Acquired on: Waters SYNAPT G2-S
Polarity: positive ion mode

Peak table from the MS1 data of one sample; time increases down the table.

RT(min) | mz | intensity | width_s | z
13.75 | 207.986 | 3.7e2 | 23 | -
13.83 | 143.978 | 7.3e2 | 28 | -
13.83 | 290.859 | 4.6e2 | 28 | -
13.88 | 247.892 | 8.0e2 | 64 | -
13.88 | 136.462 | 3.5e2 | 28 | -
13.96 | 259.892 | 5.0e2 | 36 | -
13.96 | 336.863 | 2.8e2 | 20 | -
13.96 | 259.852 | 2.8e2 | 25 | -
13.96 | 234.932 | 2.7e2 | 25 | -
14.02 | 124.976 | 4.6e2 | 16 | -
14.02 | 338.864 | 3.1e2 | 32 | -
14.02 | 384.214 | 2.8e2 | 36 | -
14.02 | 336.823 | 2.5e2 | 40 | -
14.02 | 169.914 | 2.1e2 | 35 | -
14.02 | 174.127 | 1.8e2 | 15 | -
14.08 | 173.870 | 7.8e2 | 64 | -
14.08 | 411.756 | 7.3e2 | 48 | -
14.08 | 412.764 | 7.1e2 | 51 | -
14.08 | 276.885 | 4.6e2 | 28 | -
14.08 | 237.932 | 4.0e2 | 44 | -
14.08 | 301.889 | 2.9e2 | 43 | -
14.08 | 408.855 | 2.4e2 | 43 | -
14.08 | 257.849 | 1.6e2 | 25 | -
14.08 | 195.932 | 1.5e2 | 20 | -
14.16 | 234.863 | 8.6e2 | 41 | -
14.16 | 453.786 | 6.4e2 | 25 | -
14.16 | 143.968 | 1.9e2 | 44 | -
14.21 | 219.898 | 5.3e2 | 60 | -
14.21 | 127.973 | 4.8e2 | 32 | -
14.21 | 128.971 | 4.6e2 | 36 | -
14.21 | 173.928 | 4.2e2 | 25 | -
14.21 | 336.867 | 2.6e2 | 28 | -
14.21 | 370.216 | 2.6e2 | 40 | -
14.21 | 335.828 | 2.3e2 | 28 | -
14.21 | 265.864 | 1.8e2 | 25 | -
14.29 | 145.930 | 7.9e2 | 44 | -
14.29 | 327.863 | 2.9e2 | 20 | -
14.29 | 402.812 | 2.7e2 | 36 | -
14.29 | 256.882 | 2.2e2 | 41 | -
14.29 | 379.784 | 1.8e2 | 28 | -
